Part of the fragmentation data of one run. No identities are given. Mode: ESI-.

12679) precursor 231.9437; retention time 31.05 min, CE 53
- dominant (> 30 %): 61.988
- intermediate (10–30 %): 91.989 / 99.927
- minor (≤ 10 %): 91.994 / 115.922 / 172.975

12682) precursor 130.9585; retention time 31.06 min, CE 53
- dominant (> 30 %): 54.412 / 57.630 / 59.500 / 67.963 / 86.132 / 86.941 / 95.634 / 103.576

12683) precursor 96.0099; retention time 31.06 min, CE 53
- dominant (> 30 %): 50.003 / 68.014
- intermediate (10–30 %): 91.991 / 96.010

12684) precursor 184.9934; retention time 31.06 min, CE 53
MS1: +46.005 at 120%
- dominant (> 30 %): 68.996
- intermediate (10–30 %): 69.837 / 74.497 / 83.631 / 87.253 / 93.947 / 127.865 / 143.764

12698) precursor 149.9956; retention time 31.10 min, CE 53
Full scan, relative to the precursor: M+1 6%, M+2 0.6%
- dominant (> 30 %): 106.006 / 149.996
- intermediate (10–30 %): 85.004 / 91.993 / 99.064

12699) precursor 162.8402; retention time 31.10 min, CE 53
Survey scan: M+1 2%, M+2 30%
- dominant (> 30 %): 61.988 / 162.840
- minor (≤ 10 %): 146.182

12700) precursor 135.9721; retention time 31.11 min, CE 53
- dominant (> 30 %): 61.988
- intermediate (10–30 %): 135.972
- minor (≤ 10 %): 60.077 / 65.015 / 68.932 / 75.969 / 79.903 / 91.992 / 119.908

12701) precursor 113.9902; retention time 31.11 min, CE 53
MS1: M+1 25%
- dominant (> 30 %): 68.996 / 69.999
- intermediate (10–30 %): 50.411 / 65.855 / 69.332 / 72.609 / 91.251 / 91.990 / 103.512

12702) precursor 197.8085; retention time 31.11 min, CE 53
- dominant (> 30 %): 61.988 / 91.989 / 91.994
- intermediate (10–30 %): 81.029 / 82.049 / 96.962 / 113.045 / 160.844 / 162.840 / 186.230

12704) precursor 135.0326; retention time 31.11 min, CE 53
- dominant (> 30 %): 65.015 / 66.010 / 85.887 / 91.993 / 92.026 / 99.927 / 135.033
- intermediate (10–30 %): 54.039 / 70.065

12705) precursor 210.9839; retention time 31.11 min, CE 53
- dominant (> 30 %): 68.996 / 91.990 / 123.931 / 142.023

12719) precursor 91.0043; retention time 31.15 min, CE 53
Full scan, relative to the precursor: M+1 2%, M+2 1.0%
- dominant (> 30 %): 52.663 / 53.911 / 65.211 / 71.237

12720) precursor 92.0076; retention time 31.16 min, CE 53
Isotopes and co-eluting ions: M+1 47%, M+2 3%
- dominant (> 30 %): 55.596 / 70.249

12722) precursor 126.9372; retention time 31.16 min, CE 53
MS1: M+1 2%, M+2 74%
- dominant (> 30 %): 82.946
- minor (≤ 10 %): 80.923 / 105.104

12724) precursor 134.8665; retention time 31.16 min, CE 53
- dominant (> 30 %): 92.026 / 134.867
- intermediate (10–30 %): 91.993
- minor (≤ 10 %): 65.015 / 66.010 / 82.094 / 91.988 / 99.926 / 101.876

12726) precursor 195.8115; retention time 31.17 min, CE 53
- dominant (> 30 %): 61.989 / 160.844
- intermediate (10–30 %): 52.020 / 68.032

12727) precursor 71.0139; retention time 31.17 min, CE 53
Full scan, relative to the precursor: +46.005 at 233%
- dominant (> 30 %): 71.014
- intermediate (10–30 %): 57.579 / 59.254

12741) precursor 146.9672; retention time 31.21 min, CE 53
- dominant (> 30 %): 61.988

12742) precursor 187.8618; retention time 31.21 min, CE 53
- dominant (> 30 %): 61.988 / 141.870 / 159.880
- minor (≤ 10 %): 91.991 / 187.862

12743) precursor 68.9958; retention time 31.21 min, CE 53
- dominant (> 30 %): 58.186

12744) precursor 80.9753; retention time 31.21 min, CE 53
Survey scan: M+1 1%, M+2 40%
- dominant (> 30 %): 51.887 / 52.853 / 54.304 / 65.226 / 67.219 / 73.739

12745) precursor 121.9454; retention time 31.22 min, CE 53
- dominant (> 30 %): 61.988
- minor (≤ 10 %): 63.993 / 88.204 / 92.226 / 93.342 / 93.385 / 100.180 / 106.055

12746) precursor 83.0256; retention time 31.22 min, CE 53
- dominant (> 30 %): 83.026
- minor (≤ 10 %): 54.020 / 74.227

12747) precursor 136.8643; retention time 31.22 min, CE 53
- dominant (> 30 %): 65.999 / 136.864
- intermediate (10–30 %): 99.927 / 121.899

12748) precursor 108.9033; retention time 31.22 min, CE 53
- dominant (> 30 %): 50.844 / 60.760 / 78.767 / 85.587

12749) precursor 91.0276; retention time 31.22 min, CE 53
- dominant (> 30 %): 50.838 / 56.433 / 57.398 / 60.083 / 74.912

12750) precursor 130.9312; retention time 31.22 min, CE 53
- dominant (> 30 %): 51.523 / 58.461 / 71.442 / 74.876

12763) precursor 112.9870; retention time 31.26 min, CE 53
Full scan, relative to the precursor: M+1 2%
- dominant (> 30 %): 68.996
- minor (≤ 10 %): 112.987

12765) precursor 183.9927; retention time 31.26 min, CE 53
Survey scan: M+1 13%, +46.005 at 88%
- dominant (> 30 %): 68.996 / 69.999
- intermediate (10–30 %): 113.990
- minor (≤ 10 %): 67.054 / 91.993 / 112.987

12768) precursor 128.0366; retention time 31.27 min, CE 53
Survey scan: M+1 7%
- dominant (> 30 %): 128.037
- intermediate (10–30 %): 52.688 / 52.888 / 53.217 / 68.723 / 72.078 / 80.521 / 89.682 / 100.495 / 118.672

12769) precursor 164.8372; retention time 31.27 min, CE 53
- dominant (> 30 %): 61.988 / 101.719 / 164.838
- intermediate (10–30 %): 58.623 / 69.150 / 91.219 / 106.960

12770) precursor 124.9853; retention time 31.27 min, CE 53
- dominant (> 30 %): 61.988
- intermediate (10–30 %): 96.961
- minor (≤ 10 %): 84.729

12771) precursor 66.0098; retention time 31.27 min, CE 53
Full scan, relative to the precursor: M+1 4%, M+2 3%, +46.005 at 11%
- dominant (> 30 %): 66.010
- minor (≤ 10 %): 50.628 / 57.247 / 57.867 / 60.128

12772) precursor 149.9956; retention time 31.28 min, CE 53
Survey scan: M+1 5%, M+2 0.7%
- dominant (> 30 %): 66.982 / 91.993 / 95.977 / 138.138

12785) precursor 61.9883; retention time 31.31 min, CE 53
- dominant (> 30 %): 61.988

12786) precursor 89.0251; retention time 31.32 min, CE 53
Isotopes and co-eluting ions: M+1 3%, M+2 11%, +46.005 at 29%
- dominant (> 30 %): 89.025
- intermediate (10–30 %): 57.514 / 59.256 / 71.529
- minor (≤ 10 %): 58.784 / 74.443

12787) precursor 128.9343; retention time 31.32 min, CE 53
- dominant (> 30 %): 84.944
- intermediate (10–30 %): 64.799 / 92.427 / 115.948
- minor (≤ 10 %): 54.582 / 58.160 / 64.950 / 65.436 / 90.611

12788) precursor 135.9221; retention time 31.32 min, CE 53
- dominant (> 30 %): 61.988
- minor (≤ 10 %): 70.939 / 105.934 / 129.910

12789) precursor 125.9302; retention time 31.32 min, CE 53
- dominant (> 30 %): 65.999 / 91.989 / 125.930
- intermediate (10–30 %): 55.955 / 91.994

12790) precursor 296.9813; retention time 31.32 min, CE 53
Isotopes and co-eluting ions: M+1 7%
- dominant (> 30 %): 68.996
- intermediate (10–30 %): 79.958 / 91.990 / 112.987 / 119.051 / 130.027 / 164.035 / 183.013

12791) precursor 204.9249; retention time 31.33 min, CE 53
- dominant (> 30 %): 61.988
- intermediate (10–30 %): 91.992 / 180.163
- minor (≤ 10 %): 67.889 / 79.958

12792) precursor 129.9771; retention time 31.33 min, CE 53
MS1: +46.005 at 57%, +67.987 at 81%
- dominant (> 30 %): 61.988
- intermediate (10–30 %): 103.770
- minor (≤ 10 %): 54.014 / 81.441

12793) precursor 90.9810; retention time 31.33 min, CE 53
- dominant (> 30 %): 52.040 / 54.516 / 67.751

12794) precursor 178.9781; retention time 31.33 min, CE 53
- dominant (> 30 %): 84.991 / 91.993
- intermediate (10–30 %): 89.886 / 91.987 / 110.059 / 155.921 / 175.994

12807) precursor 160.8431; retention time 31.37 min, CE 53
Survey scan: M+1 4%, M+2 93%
- dominant (> 30 %): 160.843
- minor (≤ 10 %): 51.249 / 53.155 / 56.429 / 68.432 / 80.667 / 99.752 / 102.654 / 135.855 / 144.739

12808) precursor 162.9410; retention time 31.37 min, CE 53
- dominant (> 30 %): 61.988
- minor (≤ 10 %): 65.003 / 65.999 / 76.031 / 91.991 / 98.111 / 149.820

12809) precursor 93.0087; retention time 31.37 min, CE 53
- dominant (> 30 %): 65.014 / 93.010
- intermediate (10–30 %): 64.007

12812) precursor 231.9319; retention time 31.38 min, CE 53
- dominant (> 30 %): 61.988
- intermediate (10–30 %): 91.993 / 99.927
- minor (≤ 10 %): 194.879

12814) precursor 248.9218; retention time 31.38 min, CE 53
- dominant (> 30 %): 91.993 / 99.927
- intermediate (10–30 %): 61.988 / 108.076 / 173.991 / 222.978

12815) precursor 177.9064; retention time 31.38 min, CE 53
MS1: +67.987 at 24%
- dominant (> 30 %): 61.988
- intermediate (10–30 %): 57.977 / 91.991 / 108.928 / 109.091

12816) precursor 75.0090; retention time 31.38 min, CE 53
- dominant (> 30 %): 75.009
- intermediate (10–30 %): 51.021 / 60.428

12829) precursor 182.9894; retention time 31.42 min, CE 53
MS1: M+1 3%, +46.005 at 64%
- dominant (> 30 %): 68.996
- intermediate (10–30 %): 112.987

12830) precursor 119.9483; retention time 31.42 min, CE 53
- dominant (> 30 %): 61.988

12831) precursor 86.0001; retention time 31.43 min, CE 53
- dominant (> 30 %): 86.000
- minor (≤ 10 %): 52.261 / 57.342 / 75.281

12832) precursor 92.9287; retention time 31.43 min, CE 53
- dominant (> 30 %): 65.015 / 65.999 / 92.929
- intermediate (10–30 %): 64.007 / 64.910 / 82.880

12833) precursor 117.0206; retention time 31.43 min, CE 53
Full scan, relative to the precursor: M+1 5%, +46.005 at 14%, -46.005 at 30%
- dominant (> 30 %): 73.030 / 99.927
- intermediate (10–30 %): 55.063 / 58.030 / 117.021

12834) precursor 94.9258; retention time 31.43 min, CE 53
- dominant (> 30 %): 94.926
- intermediate (10–30 %): 63.597 / 63.874 / 65.026

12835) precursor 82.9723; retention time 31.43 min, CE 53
- dominant (> 30 %): 51.539 / 52.127 / 61.496 / 64.004 / 66.391 / 69.796 / 74.105

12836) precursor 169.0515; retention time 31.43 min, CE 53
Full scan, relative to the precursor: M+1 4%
- dominant (> 30 %): 63.905 / 83.014 / 85.030 / 169.052

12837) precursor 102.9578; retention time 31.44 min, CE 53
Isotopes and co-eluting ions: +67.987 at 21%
- dominant (> 30 %): 54.279 / 58.712 / 61.255 / 61.988 / 67.514 / 68.373 / 73.675 / 79.894 / 91.991

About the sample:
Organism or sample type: Mus musculus
Instrument: Thermo Q Exactive Orbitrap
Study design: Tests whether hypothalamic signalling changes the gut environment. Male mice received intracerebroventricular leptin or saline, and duodenal content was profiled by metabolomics four hours later.
Time: 4 h after injection
Material: duodenum intestinal content
Treatment: intracerebroventricular leptin
Dose: 3 µg per mouse
Sample: sample source: Intestinal content
Data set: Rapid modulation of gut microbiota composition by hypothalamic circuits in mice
